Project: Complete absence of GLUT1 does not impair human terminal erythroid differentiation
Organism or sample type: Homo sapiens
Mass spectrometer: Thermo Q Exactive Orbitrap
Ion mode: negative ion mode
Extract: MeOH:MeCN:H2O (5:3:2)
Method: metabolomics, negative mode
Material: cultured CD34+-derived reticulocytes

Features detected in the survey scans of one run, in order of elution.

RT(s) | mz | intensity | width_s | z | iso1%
180 | 141.091 | 6.7e3 | 6 | - | -
181 | 427.219 | 1.7e4 | 2 | - | -
181 | 848.454 | 9.3e3 | 8 | - | -
181 | 705.479 | 8.9e3 | 4 | - | -
181 | 248.973 | 2.2e4 | 46 | - | -
181 | 706.572 | 1.7e4 | 28 | - | -
181 | 722.473 | 1.3e4 | 3 | - | -
181 | 850.468 | 1.1e4 | 26 | - | -
181 | 597.368 | 1.0e4 | 25 | - | -
181 | 692.470 | 1.0e4 | 5 | - | -
181 | 558.333 | 9.8e3 | 11 | - | -
181 | 288.072 | 8.9e3 | 8 | - | -
181 | 187.133 | 8.2e3 | 4 | - | -
181 | 138.894 | 7.1e3 | 3 | - | -
181 | 180.033 | 3.4e4 | 43 | - | -
181 | 158.974 | 2.4e4 | 25 | - | -
181 | 126.904 | 2.3e4 | 11 | - | -
181 | 125.899 | 1.4e4 | 4 | - | -
181 | 122.031 | 1.3e4 | 20 | - | -
181 | 743.542 | 1.1e4 | 11 | - | -
181 | 112.998 | 1.0e4 | 2 | - | -
181 | 255.196 | 1.0e4 | 5 | - | -
181 | 99.044 | 1.0e4 | 24 | - | -
181 | 130.943 | 1.0e4 | 20 | - | -
181 | 215.032 | 9.6e3 | 8 | - | -
181 | 229.108 | 9.5e3 | 8 | - | -
181 | 136.990 | 8.2e3 | 10 | - | -
181 | 113.023 | 8.1e3 | 8 | - | -
181 | 139.014 | 8.1e3 | 20 | - | -
181 | 84.027 | 8.1e3 | 8 | - | -
181 | 84.007 | 8.0e3 | 4 | - | -
181 | 255.087 | 7.8e3 | 11 | - | -
181 | 125.059 | 7.6e3 | 4 | - | -
181 | 162.913 | 6.9e3 | 4 | - | -
181 | 207.138 | 6.8e3 | 3 | - | -
182 | 267.233 | 4.0e4 | 2 | - | -
182 | 231.087 | 1.1e4 | 16 | - | -
182 | 127.075 | 9.4e3 | 13 | - | -
182 | 158.081 | 8.8e3 | 11 | - | -
182 | 170.045 | 7.3e3 | 8 | - | -
182 | 804.569 | 7.0e3 | 3 | - | -
182 | 369.258 | 6.1e3 | 3 | - | -
182 | 307.264 | 6.0e4 | 4 | 1 | 29
182 | 417.322 | 1.1e4 | 3 | - | -
182 | 403.306 | 9.3e3 | 2 | - | -
183 | 153.091 | 6.6e3 | 5 | - | -
183 | 417.205 | 5.4e4 | 2 | - | -
183 | 427.234 | 4.2e4 | 2 | - | -
183 | 441.249 | 4.2e4 | 2 | 1 | 31
183 | 216.012 | 1.2e4 | 41 | - | -
183 | 101.059 | 1.0e4 | 15 | - | -
183 | 705.981 | 7.9e3 | 6 | - | -
183 | 419.202 | 1.6e4 | 2 | - | -
183 | 161.044 | 1.3e4 | 23 | - | -
183 | 581.356 | 9.5e3 | 10 | - | -
183 | 404.328 | 9.1e3 | 6 | - | -
184 | 645.130 | 5.8e4 | 2 | 1 | 55
184 | 297.047 | 4.5e4 | 4 | - | -
184 | 314.078 | 3.1e4 | 2 | - | -
184 | 299.149 | 8.2e3 | 5 | - | -
184 | 315.075 | 2.4e4 | 3 | - | -
185 | 709.463 | 1.2e4 | 4 | - | -
185 | 866.464 | 9.9e3 | 25 | - | -
185 | 476.386 | 9.8e3 | 3 | - | -
185 | 571.111 | 9.4e3 | 3 | - | -
185 | 141.922 | 8.5e3 | 6 | - | -
185 | 253.093 | 7.9e3 | 6 | - | -
185 | 160.942 | 7.6e3 | 7 | - | -
185 | 169.015 | 7.1e3 | 10 | - | -
185 | 167.019 | 7.1e3 | 11 | - | -
185 | 110.898 | 7.0e3 | 3 | - | -
185 | 479.374 | 1.2e4 | 3 | - | -
185 | 243.160 | 1.1e4 | 13 | - | -
185 | 257.139 | 8.7e3 | 17 | - | -
185 | 215.128 | 8.5e3 | 4 | - | -
185 | 135.944 | 8.7e3 | 8 | - | -
186 | 599.544 | 2.3e4 | 3 | 1 | 39
186 | 842.546 | 7.5e3 | 6 | - | -
187 | 819.552 | 2.3e4 | 25 | - | -
187 | 705.479 | 1.4e4 | 10 | - | -
187 | 736.527 | 1.3e4 | 34 | - | -
187 | 311.117 | 1.2e4 | 16 | - | -
187 | 99.007 | 1.2e4 | 9 | - | -
187 | 115.002 | 1.2e4 | 50 | - | -
187 | 125.899 | 1.1e4 | 6 | - | -
187 | 128.931 | 1.1e4 | 5 | - | -
187 | 154.050 | 7.2e3 | 4 | - | -
187 | 164.034 | 6.7e3 | 4 | - | -
187 | 687.475 | 1.1e4 | 6 | - | -
187 | 611.329 | 9.6e3 | 26 | - | -
187 | 724.522 | 9.0e3 | 6 | - | -
187 | 179.988 | 8.8e3 | 14 | - | -
188 | 344.173 | 1.0e4 | 4 | - | -
188 | 96.007 | 9.8e3 | 18 | - | -
188 | 656.458 | 9.6e3 | 5 | - | -
188 | 136.963 | 7.9e3 | 24 | - | -
188 | 544.450 | 3.7e4 | 4 | 1 | 31
188 | 293.179 | 3.5e4 | 37 | - | -
188 | 441.263 | 2.1e4 | 21 | - | -
188 | 160.910 | 1.8e4 | 38 | - | -
188 | 158.911 | 1.7e4 | 45 | - | -
188 | 279.163 | 1.1e4 | 32 | - | -
188 | 677.449 | 1.1e4 | 28 | - | -
188 | 585.359 | 1.1e4 | 4 | - | -
188 | 217.853 | 1.1e4 | 2 | - | -
188 | 571.469 | 1.0e4 | 3 | - | -
188 | 144.110 | 9.9e3 | 26 | - | -
188 | 835.532 | 9.9e3 | 8 | - | -
188 | 271.228 | 9.3e3 | 18 | - | -
188 | 167.019 | 9.0e3 | 3 | - | -
188 | 172.141 | 8.7e3 | 3 | - | -
188 | 554.479 | 8.6e3 | 4 | - | -
188 | 227.128 | 6.9e3 | 5 | - | -
188 | 868.605 | 6.5e3 | 5 | - | -
188 | 122.974 | 2.3e4 | 45 | - | -
188 | 744.140 | 1.2e4 | 24 | - | -
188 | 539.326 | 1.2e4 | 16 | - | -
188 | 297.280 | 9.9e3 | 6 | - | -
188 | 739.538 | 8.2e3 | 12 | - | -
188 | 127.075 | 8.1e3 | 14 | - | -
189 | 536.380 | 6.7e4 | 43 | 1 | 38
189 | 367.358 | 6.3e4 | 5 | 1 | 25
189 | 393.278 | 6.3e4 | 2 | - | -
189 | 403.306 | 3.0e4 | 2 | - | -
189 | 793.168 | 2.8e4 | 4 | - | -
189 | 794.169 | 2.4e4 | 4 | - | -
189 | 793.532 | 2.2e4 | 12 | - | -
189 | 796.166 | 2.2e4 | 2 | - | -
189 | 499.379 | 2.0e4 | 4 | - | -
189 | 353.200 | 2.0e4 | 2 | - | -
189 | 515.281 | 1.4e4 | 11 | - | -
189 | 395.274 | 1.3e4 | 2 | - | -
189 | 709.965 | 1.2e4 | 6 | - | -
189 | 780.584 | 1.1e4 | 3 | - | -
189 | 854.590 | 1.1e4 | 9 | - | -
189 | 327.180 | 1.1e4 | 26 | - | -
189 | 735.521 | 1.0e4 | 5 | - | -
189 | 795.573 | 9.8e3 | 4 | - | -
189 | 271.119 | 9.4e3 | 26 | - | -
189 | 820.186 | 9.4e3 | 2 | - | -
189 | 366.165 | 8.8e3 | 11 | - | -
189 | 804.569 | 8.6e3 | 4 | - | -
189 | 243.160 | 8.3e3 | 6 | - | -
189 | 443.259 | 7.7e3 | 8 | - | -
189 | 240.064 | 7.1e3 | 2 | - | -
189 | 368.265 | 5.7e4 | 42 | - | -
189 | 795.166 | 2.6e4 | 3 | - | -
189 | 786.672 | 1.2e4 | 9 | - | -
189 | 829.577 | 1.1e4 | 25 | - | -
189 | 125.899 | 1.1e4 | 4 | - | -
189 | 125.059 | 8.4e3 | 4 | - | -
190 | 479.374 | 3.4e4 | 2 | 1 | 32
190 | 655.422 | 2.4e4 | 2 | - | -
190 | 393.374 | 9.9e3 | 5 | - | -
190 | 465.358 | 1.7e4 | 2 | - | -
191 | 599.544 | 2.4e4 | 2 | 1 | 42
191 | 563.417 | 8.6e3 | 4 | - | -
191 | 288.072 | 8.4e3 | 10 | - | -
191 | 112.039 | 8.2e3 | 3 | - | -
191 | 215.032 | 8.0e3 | 3 | - | -
191 | 141.091 | 6.0e3 | 3 | - | -
191 | 701.538 | 1.1e4 | 7 | - | -
191 | 822.649 | 1.0e4 | 3 | - | -
191 | 431.317 | 1.0e4 | 2 | - | -
191 | 259.118 | 9.4e3 | 4 | - | -
191 | 110.998 | 2.2e4 | 46 | - | -
191 | 205.159 | 8.2e3 | 5 | - | -
191 | 731.436 | 7.3e3 | 4 | - | -
191 | 299.259 | 6.7e3 | 4 | - | -
193 | 191.107 | 1.8e4 | 21 | - | -
193 | 125.898 | 1.1e4 | 6 | - | -
193 | 788.545 | 6.8e3 | 2 | - | -
193 | 242.220 | 6.1e3 | 4 | - | -
193 | 131.989 | 1.8e4 | 45 | - | -
193 | 221.081 | 1.2e4 | 38 | - | -
193 | 217.853 | 1.2e4 | 9 | - | -
193 | 227.092 | 1.0e4 | 13 | - | -
193 | 255.196 | 8.8e3 | 19 | - | -
193 | 136.990 | 8.5e3 | 11 | - | -
193 | 155.107 | 8.3e3 | 7 | - | -
193 | 299.149 | 7.8e3 | 6 | - | -
193 | 468.288 | 6.5e3 | 2 | - | -
194 | 295.264 | 2.2e4 | 4 | - | -
194 | 126.934 | 1.1e4 | 7 | - | -
194 | 271.228 | 9.9e3 | 14 | - | -
194 | 167.019 | 9.7e3 | 9 | - | -
194 | 227.165 | 5.6e3 | 6 | - | -
194 | 369.258 | 8.7e3 | 13 | - | -
194 | 161.044 | 8.4e3 | 6 | - | -
194 | 561.437 | 6.8e3 | 8 | - | -
194 | 315.181 | 6.5e3 | 5 | - | -
194 | 132.922 | 6.2e3 | 3 | - | -
195 | 68.994 | 2.2e4 | 49 | - | -
195 | 197.013 | 1.1e4 | 12 | - | -
195 | 240.081 | 9.1e3 | 5 | - | -
195 | 215.128 | 7.5e3 | 5 | - | -
195 | 141.922 | 7.0e3 | 6 | - | -
195 | 340.203 | 2.1e4 | 38 | - | -
195 | 367.215 | 1.1e4 | 28 | - | -
195 | 687.474 | 9.5e3 | 5 | - | -
195 | 695.466 | 8.6e3 | 2 | - | -
195 | 87.018 | 8.5e3 | 3 | - | -
195 | 112.002 | 6.4e3 | 4 | - | -
196 | 118.014 | 2.1e4 | 48 | - | -
196 | 842.545 | 1.1e4 | 4 | - | -
196 | 563.417 | 1.1e4 | 3 | - | -
196 | 183.102 | 1.0e4 | 7 | - | -
196 | 228.204 | 1.0e4 | 32 | - | -
196 | 207.105 | 9.0e3 | 8 | - | -
196 | 211.133 | 8.1e3 | 10 | - | -
196 | 128.931 | 7.8e3 | 7 | - | -
196 | 212.998 | 6.6e3 | 4 | - | -
196 | 181.024 | 6.3e3 | 6 | - | -
196 | 266.151 | 2.7e4 | 36 | - | -
196 | 168.988 | 2.3e4 | 52 | - | -
196 | 122.023 | 1.2e4 | 55 | - | -
196 | 143.034 | 1.0e4 | 6 | - | -
196 | 84.027 | 8.4e3 | 23 | - | -
196 | 765.559 | 8.4e3 | 10 | - | -
196 | 499.090 | 7.0e3 | 9 | - | -
196 | 183.004 | 6.5e3 | 4 | - | -
197 | 161.912 | 5.8e4 | 41 | - | -
197 | 133.990 | 2.0e4 | 17 | - | -
197 | 236.096 | 1.1e4 | 31 | - | -
197 | 79.956 | 1.0e4 | 47 | - | -
197 | 112.039 | 1.0e4 | 4 | - | -
197 | 145.086 | 9.3e3 | 7 | - | -
197 | 257.103 | 9.1e3 | 8 | - | -
197 | 98.970 | 8.7e3 | 5 | - | -
197 | 239.067 | 8.7e3 | 3 | - | -
197 | 371.138 | 7.7e3 | 8 | - | -
197 | 215.032 | 1.3e4 | 24 | - | -
197 | 403.288 | 8.1e3 | 3 | - | -
197 | 273.098 | 7.4e3 | 8 | - | -
197 | 102.955 | 7.1e3 | 3 | - | -
197 | 159.029 | 7.0e3 | 4 | - | -
197 | 191.074 | 6.6e3 | 6 | - | -
198 | 310.275 | 1.2e4 | 2 | - | -
198 | 613.559 | 1.0e4 | 14 | - | -
198 | 146.965 | 9.9e3 | 15 | - | -
198 | 150.055 | 7.6e3 | 2 | - | -
198 | 426.187 | 7.4e3 | 7 | - | -
198 | 177.094 | 6.3e3 | 5 | - | -
198 | 578.346 | 3.5e4 | 7 | - | -
198 | 607.217 | 1.5e4 | 2 | - | -
198 | 680.478 | 1.4e4 | 34 | - | -
198 | 585.359 | 8.8e3 | 5 | - | -
198 | 341.196 | 8.7e3 | 7 | - | -
198 | 809.517 | 8.4e3 | 8 | - | -
198 | 420.153 | 8.1e3 | 4 | - | -
198 | 154.050 | 6.9e3 | 2 | - | -
198 | 112.014 | 6.7e3 | 5 | - | -
198 | 217.107 | 6.6e3 | 4 | - | -
198 | 476.385 | 7.0e3 | 4 | - | -
199 | 96.007 | 8.8e3 | 8 | - | -
199 | 295.264 | 2.3e4 | 2 | - | -
199 | 125.899 | 1.5e4 | 7 | - | -
200 | 213.076 | 8.2e3 | 7 | - | -
200 | 141.922 | 7.8e3 | 10 | - | -
200 | 175.042 | 7.6e3 | 8 | - | -
200 | 570.465 | 4.3e4 | 5 | 1 | 43
200 | 672.452 | 1.4e4 | 6 | - | -
200 | 597.485 | 1.2e4 | 5 | - | -
200 | 135.944 | 9.7e3 | 18 | - | -
200 | 745.138 | 7.1e3 | 5 | - | -
200 | 594.510 | 1.0e4 | 4 | - | -
200 | 580.494 | 9.6e3 | 4 | - | -
200 | 795.574 | 9.0e3 | 5 | - | -
200 | 786.673 | 8.5e3 | 5 | - | -
200 | 136.963 | 7.7e3 | 8 | - | -
201 | 369.301 | 1.4e4 | 3 | - | -
201 | 118.028 | 7.4e3 | 3 | - | -
201 | 287.113 | 5.9e3 | 4 | - | -
201 | 748.566 | 5.8e3 | 4 | - | -
201 | 547.250 | 1.1e4 | 2 | - | -
202 | 125.898 | 1.5e4 | 7 | - | -
202 | 112.002 | 6.6e3 | 9 | - | -
202 | 311.295 | 6.2e3 | 9 | - | -
202 | 718.530 | 6.6e3 | 2 | - | -
203 | 571.111 | 1.1e4 | 26 | - | -
203 | 454.273 | 7.8e3 | 10 | - | -
203 | 690.582 | 6.9e3 | 7 | - | -
203 | 721.147 | 6.3e3 | 5 | - | -
203 | 152.001 | 6.2e3 | 4 | - | -
203 | 205.159 | 8.2e3 | 6 | - | -
203 | 161.044 | 8.3e3 | 7 | - | -
203 | 255.088 | 8.3e3 | 14 | - | -
203 | 156.995 | 6.9e3 | 5 | - | -
204 | 191.074 | 7.1e3 | 9 | - | -
204 | 170.045 | 6.6e3 | 5 | - | -
204 | 76.968 | 5.7e3 | 2 | - | -
205 | 85.003 | 6.4e3 | 5 | - | -
205 | 83.049 | 6.1e3 | 4 | - | -
205 | 313.165 | 1.1e4 | 39 | - | -
205 | 128.931 | 1.0e4 | 3 | - | -
205 | 202.970 | 9.0e3 | 4 | - | -
205 | 130.049 | 8.6e3 | 12 | - | -
205 | 125.059 | 8.4e3 | 10 | - | -
205 | 130.943 | 7.7e3 | 9 | - | -
205 | 112.039 | 7.3e3 | 5 | - | -
205 | 242.220 | 7.2e3 | 3 | - | -
205 | 843.593 | 7.1e3 | 3 | - | -
205 | 487.419 | 6.5e3 | 4 | - | -
205 | 222.124 | 5.7e3 | 4 | - | -
205 | 139.998 | 8.6e3 | 3 | - | -
205 | 211.133 | 7.9e3 | 4 | - | -
206 | 748.567 | 7.1e3 | 3 | - | -
206 | 477.358 | 2.2e4 | 3 | 1 | 35
206 | 463.343 | 1.3e4 | 2 | - | -
206 | 561.437 | 8.7e3 | 5 | - | -
206 | 363.185 | 6.9e3 | 3 | - | -
207 | 299.149 | 7.5e3 | 18 | - | -
207 | 298.156 | 1.4e4 | 46 | - | -
208 | 353.342 | 1.4e4 | 5 | - | -
208 | 535.351 | 8.1e3 | 14 | - | -
208 | 700.984 | 7.6e3 | 3 | - | -
208 | 408.268 | 7.6e3 | 4 | - | -
208 | 177.094 | 6.5e3 | 3 | - | -
208 | 852.575 | 6.2e3 | 3 | - | -
208 | 248.080 | 1.9e4 | 2 | - | -
208 | 207.105 | 9.8e3 | 9 | - | -
208 | 163.042 | 9.7e3 | 26 | - | -
208 | 319.241 | 2.9e4 | 3 | - | -
208 | 344.173 | 1.4e4 | 17 | - | -
208 | 567.535 | 1.4e4 | 2 | - | -
208 | 267.144 | 1.1e4 | 40 | - | -
208 | 160.942 | 9.7e3 | 19 | - | -
208 | 130.049 | 8.9e3 | 3 | - | -
208 | 451.291 | 8.4e3 | 6 | - | -
208 | 174.933 | 8.2e3 | 5 | - | -
208 | 177.058 | 6.9e3 | 2 | - | -
209 | 757.657 | 3.3e4 | 3 | 1 | 58
209 | 329.270 | 2.7e4 | 2 | - | -
209 | 287.994 | 2.3e4 | 39 | - | -
209 | 341.223 | 1.9e4 | 2 | - | -
209 | 351.251 | 1.9e4 | 2 | - | -
209 | 357.196 | 1.4e4 | 2 | - | -
209 | 383.189 | 1.2e4 | 3 | - | -
209 | 113.023 | 7.7e3 | 11 | - | -
209 | 87.044 | 6.7e3 | 4 | - | -
209 | 445.372 | 3.0e4 | 3 | - | -
209 | 589.468 | 2.4e4 | 3 | 1 | 60
209 | 315.075 | 1.0e4 | 4 | - | -
209 | 925.844 | 1.0e4 | 2 | - | -
209 | 227.014 | 9.5e3 | 20 | - | -
209 | 523.348 | 8.7e3 | 2 | - | -
209 | 170.045 | 7.4e3 | 2 | - | -
209 | 273.075 | 7.0e3 | 2 | - | -
210 | 309.174 | 2.2e4 | 31 | - | -
210 | 585.359 | 8.9e3 | 4 | - | -
210 | 677.449 | 8.7e3 | 4 | - | -
210 | 259.118 | 8.1e3 | 4 | - | -
210 | 118.028 | 7.4e3 | 4 | - | -
210 | 138.859 | 6.7e3 | 5 | - | -
210 | 297.153 | 7.0e4 | 45 | - | -
210 | 138.889 | 4.1e4 | 4 | - | -
210 | 110.974 | 2.3e4 | 35 | - | -
210 | 140.985 | 1.6e4 | 28 | - | -
210 | 119.945 | 1.3e4 | 35 | - | -
210 | 347.094 | 1.3e4 | 18 | - | -
210 | 159.101 | 1.1e4 | 42 | - | -
210 | 271.228 | 1.0e4 | 8 | - | -
210 | 197.013 | 9.6e3 | 5 | - | -
210 | 205.053 | 8.3e3 | 4 | - | -
210 | 211.133 | 8.2e3 | 4 | - | -
210 | 181.024 | 8.0e3 | 12 | - | -
210 | 255.088 | 7.1e3 | 5 | - | -
210 | 213.112 | 7.1e3 | 5 | - | -
211 | 843.550 | 4.0e4 | 25 | - | -
211 | 514.359 | 1.2e4 | 9 | - | -
211 | 162.913 | 9.0e3 | 4 | - | -
211 | 745.138 | 8.1e3 | 7 | - | -
211 | 682.548 | 7.8e3 | 4 | - | -
211 | 369.258 | 7.6e3 | 6 | - | -
211 | 309.280 | 6.1e4 | 3 | 1 | 19
211 | 168.029 | 7.8e3 | 15 | - | -
211 | 315.145 | 7.7e3 | 5 | - | -
212 | 470.261 | 1.2e4 | 21 | - | -
212 | 187.133 | 7.5e3 | 5 | - | -
212 | 705.479 | 6.7e3 | 4 | - | -
212 | 690.581 | 9.1e3 | 7 | - | -
213 | 146.965 | 8.6e3 | 13 | - | -
213 | 125.898 | 2.3e4 | 11 | - | -
213 | 153.867 | 1.2e4 | 2 | - | -
213 | 236.096 | 8.8e3 | 3 | - | -
213 | 647.306 | 7.7e3 | 5 | - | -
213 | 898.490 | 7.4e3 | 13 | - | -
213 | 130.094 | 6.3e3 | 4 | - | -
214 | 499.090 | 1.4e4 | 13 | - | -
214 | 475.390 | 1.3e4 | 5 | - | -
214 | 515.281 | 1.1e4 | 15 | - | -
214 | 868.606 | 8.2e3 | 7 | - | -
214 | 609.393 | 2.8e4 | 2 | - | -
214 | 138.859 | 9.9e3 | 5 | - | -
215 | 677.295 | 1.7e4 | 3 | 1 | 50
215 | 633.437 | 8.7e3 | 3 | - | -
215 | 866.464 | 7.6e3 | 4 | - | -
215 | 645.131 | 7.4e3 | 5 | - | -
215 | 125.899 | 3.7e4 | 9 | - | -
215 | 116.971 | 1.2e4 | 34 | - | -
